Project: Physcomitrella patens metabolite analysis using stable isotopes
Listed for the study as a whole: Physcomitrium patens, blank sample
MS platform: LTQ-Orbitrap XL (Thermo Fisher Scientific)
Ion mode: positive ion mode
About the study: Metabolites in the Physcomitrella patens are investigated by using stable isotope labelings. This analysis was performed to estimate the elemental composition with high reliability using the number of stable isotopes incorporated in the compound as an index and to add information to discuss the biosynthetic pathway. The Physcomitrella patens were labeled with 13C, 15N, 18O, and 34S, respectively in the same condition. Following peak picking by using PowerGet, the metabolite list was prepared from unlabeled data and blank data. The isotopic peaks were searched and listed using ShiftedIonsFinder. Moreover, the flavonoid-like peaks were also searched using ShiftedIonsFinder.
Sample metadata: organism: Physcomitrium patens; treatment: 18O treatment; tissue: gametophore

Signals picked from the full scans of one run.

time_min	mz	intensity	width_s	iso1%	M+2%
6.10	280.995	6.2e4	13	-	-
6.10	219.027	5.0e4	10	-	-
6.10	414.046	4.1e4	10	-	-
6.10	159.025	3.5e4	13	-	-
6.10	214.082	3.3e4	8	-	-
6.10	150.020	3.2e4	10	-	-
6.10	163.060	3.1e4	17	-	-
6.10	323.977	2.9e4	13	-	-
6.10	376.145	2.8e4	17	-	-
6.10	280.085	2.7e4	8	-	-
6.10	430.944	2.5e4	11	-	-
6.10	191.954	2.2e4	17	-	-
6.10	208.030	2.0e4	10	-	-
6.14	235.092	1.1e5	10	-	-
6.14	237.097	1.1e5	10	-	-
6.14	325.113	7.9e4	10	-	-
6.14	180.087	7.4e4	8	-	-
6.14	256.103	3.8e4	6	-	-
6.14	199.975	3.7e4	8	-	-
6.14	145.050	3.7e4	10	-	-
6.14	432.135	3.6e4	14	-	-
6.14	229.986	3.2e4	8	-	-
6.14	200.101	2.3e4	8	-	-
6.17	135.040	1.4e5	8	-	-
6.17	118.086	1.4e5	10	-	-
6.17	152.584	7.5e4	10	-	-
6.17	411.045	7.0e4	8	-	-
6.17	410.037	6.5e4	8	-	-
6.17	438.158	6.1e4	10	-	-
6.17	280.125	4.3e4	8	-	-
6.17	204.087	4.1e4	10	-	-
6.17	357.125	4.0e4	6	-	-
6.17	206.026	3.1e4	10	-	-
6.17	593.215	3.1e4	8	-	-
6.17	278.081	3.1e4	6	-	-
6.17	434.139	3.1e4	14	-	-
6.17	509.022	2.8e4	8	-	-
6.17	508.014	2.5e4	10	-	-
6.17	293.084	2.3e4	10	-	-
6.17	420.161	2.1e4	10	-	-
6.17	602.990	2.1e4	14	-	-
6.21	591.163	9.9e4	10	20	71
6.21	366.079	9.1e4	12	-	-
6.21	293.977	4.5e4	12	-	-
6.21	587.100	4.0e4	8	-	-
6.21	153.076	3.8e4	14	-	-
6.21	310.113	3.7e4	10	-	-
6.21	451.094	3.6e4	12	-	-
6.21	364.006	2.9e4	10	-	-
6.21	323.131	2.8e4	10	-	-
6.21	451.084	2.7e4	10	-	-
6.21	365.014	2.7e4	12	-	-
6.21	541.069	2.6e4	8	-	-
6.21	437.092	2.6e4	14	-	-
6.21	716.116	2.2e4	8	-	-
6.21	517.163	2.0e4	12	-	-
6.24	406.028	1.5e5	10	-	-
6.24	680.060	1.1e5	12	56	-
6.24	222.120	1.1e5	12	-	-
6.24	803.205	1.0e5	8	-	-
6.24	979.259	9.4e4	8	-	-
6.24	729.184	7.8e4	8	-	-
6.24	391.072	6.7e4	8	-	-
6.24	177.073	6.4e4	10	-	-
6.24	695.233	6.3e4	8	-	-
6.24	377.075	6.2e4	10	-	-
6.24	553.129	5.7e4	8	-	-
6.24	199.044	5.2e4	12	-	-
6.24	803.189	5.2e4	8	-	-
6.24	177.048	4.7e4	8	-	-
6.24	177.077	4.5e4	8	-	-
6.24	504.005	4.4e4	14	-	-
6.24	177.075	4.0e4	10	-	-
6.24	375.098	4.0e4	10	-	-
6.24	567.119	3.7e4	8	-	-
6.24	521.183	3.5e4	10	-	-
6.24	1155.313	3.4e4	8	-	-
6.24	651.106	3.2e4	10	-	-
6.24	134.053	3.1e4	8	-	-
6.24	757.150	3.0e4	8	-	-
6.24	1033.178	2.9e4	8	-	-
6.24	856.116	2.6e4	8	-	-
6.24	581.095	2.6e4	8	-	-
6.24	743.172	2.4e4	8	-	-
6.24	1032.170	2.4e4	8	-	-
6.24	551.141	2.3e4	8	-	-
6.24	727.196	2.2e4	8	-	-
6.24	535.173	2.1e4	10	-	-
6.24	135.053	2.0e4	10	-	-
6.27	275.979	1.4e5	14	-	-
6.27	505.013	1.0e5	14	-	-
6.27	204.021	7.2e4	10	-	-
6.27	319.969	6.8e4	14	-	-
6.27	505.163	6.7e4	12	-	-
6.27	192.087	6.7e4	10	-	-
6.27	247.025	6.2e4	12	-	-
6.27	228.018	6.2e4	12	-	-
6.27	177.053	5.3e4	12	-	-
6.27	496.024	3.3e4	10	-	-
6.31	420.148	1.1e5	8	-	-
6.31	328.958	7.2e4	17	-	-
6.31	276.987	7.1e4	12	-	-
6.31	121.072	5.9e4	11	-	-
6.31	291.013	3.7e4	8	-	-
6.31	396.119	3.0e4	8	-	-
6.31	321.973	2.5e4	14	-	-
6.34	427.095	1.4e5	11	-	-
6.34	205.082	1.3e5	9	-	-
6.34	207.086	8.7e4	9	-	-
6.34	129.066	6.9e4	9	-	-
6.34	431.104	6.2e4	11	-	-
6.34	220.064	5.1e4	9	-	-
6.34	222.068	3.5e4	9	-	-
6.34	176.067	3.2e4	9	-	-
6.34	239.935	2.6e4	11	-	-
6.34	426.935	2.1e4	11	-	-
6.34	266.958	2.1e4	17	-	-
6.34	279.159	2.0e4	19	-	-
6.38	215.053	1.1e5	11	-	-
6.38	276.970	7.8e4	13	-	-
6.38	214.051	7.6e4	9	-	-
6.38	681.231	6.3e4	11	24	-
6.38	369.023	2.9e4	6	-	-
6.38	278.974	2.7e4	11	-	-
6.38	346.123	2.2e4	9	-	-
6.42	300.165	1.2e5	9	-	-
6.42	159.051	1.2e5	6	-	-
6.42	228.108	9.4e4	6	-	-
6.42	174.076	6.5e4	9	-	-
6.42	263.087	3.5e4	11	-	-
6.42	230.946	3.1e4	13	-	-
6.42	229.129	2.6e4	9	-	-
6.45	255.107	1.5e5	8	-	-
6.45	261.037	7.5e4	10	-	-
6.45	443.105	6.8e4	10	-	-
6.45	296.134	5.9e4	16	-	-
6.49	476.198	1.6e5	8	-	-
6.49	861.295	1.5e5	8	-	-
6.49	449.105	1.4e5	6	48	-
6.49	960.352	1.3e5	6	-	-
6.49	278.047	1.2e5	6	-	-
6.49	723.196	1.0e5	16	25	37
6.49	203.150	8.4e4	8	-	-
6.49	620.164	7.3e4	8	-	-
6.49	621.166	6.8e4	6	-	-
6.49	360.133	6.1e4	18	-	-
6.49	1125.335	5.9e4	18	45	86
6.49	365.105	5.6e4	24	-	-
6.49	360.168	5.1e4	18	-	-
6.49	490.177	4.0e4	10	-	-
6.49	360.110	2.9e4	16	-	-
6.49	576.098	2.5e4	20	-	-
6.49	418.156	2.3e4	24	-	-
6.52	1114.893	1.6e5	8	89	-
6.52	458.187	1.4e5	8	-	-
6.52	712.199	1.2e5	16	-	-
6.52	541.643	9.5e4	18	-	-
6.52	198.097	9.4e4	18	-	-
6.52	543.146	7.2e4	18	-	-
6.52	347.132	7.0e4	16	-	-
6.52	503.209	6.5e4	8	-	-
6.52	386.166	5.6e4	14	-	-
6.52	962.357	5.5e4	8	-	-
6.52	280.085	5.3e4	8	-	-
6.52	325.104	4.3e4	10	-	-
6.52	1124.409	3.7e4	8	-	-
6.52	1134.342	2.8e4	8	104	-
6.52	578.231	2.4e4	22	-	-
6.52	537.204	2.3e4	20	-	-
6.52	343.114	2.2e4	18	-	-
6.55	847.293	1.5e5	10	35	55
6.55	689.249	1.3e5	14	28	16
6.55	1106.379	1.0e5	8	101	-
6.55	730.298	1.0e5	10	-	-
6.55	329.121	9.6e4	12	-	-
6.55	180.087	7.2e4	20	-	-
6.55	277.092	6.8e4	16	-	-
6.55	271.081	6.2e4	10	-	-
6.55	1216.446	5.7e4	11	90	-
6.55	1286.953	5.6e4	8	-	-
6.55	483.157	5.5e4	6	-	-
6.55	361.146	4.2e4	18	-	-
6.55	732.302	4.0e4	11	-	-
6.55	1057.324	3.8e4	10	-	-
6.55	707.222	3.3e4	18	-	-
6.55	360.126	3.3e4	14	-	-
6.55	360.173	3.3e4	18	-	-
6.55	241.103	3.0e4	12	-	-
6.55	298.138	2.7e4	10	-	-
6.55	1208.441	2.7e4	8	-	-
6.55	188.613	2.6e4	20	-	-
6.58	713.202	1.5e5	13	45	-
6.58	883.258	9.9e4	11	81	-
6.58	360.159	8.6e4	22	19	25
6.58	489.170	7.9e4	10	-	-
6.58	220.064	7.5e4	10	-	-
6.58	864.320	7.3e4	14	-	-
6.58	684.256	6.6e4	14	-	-
6.58	667.230	5.6e4	10	-	-
6.58	886.265	4.9e4	8	-	-
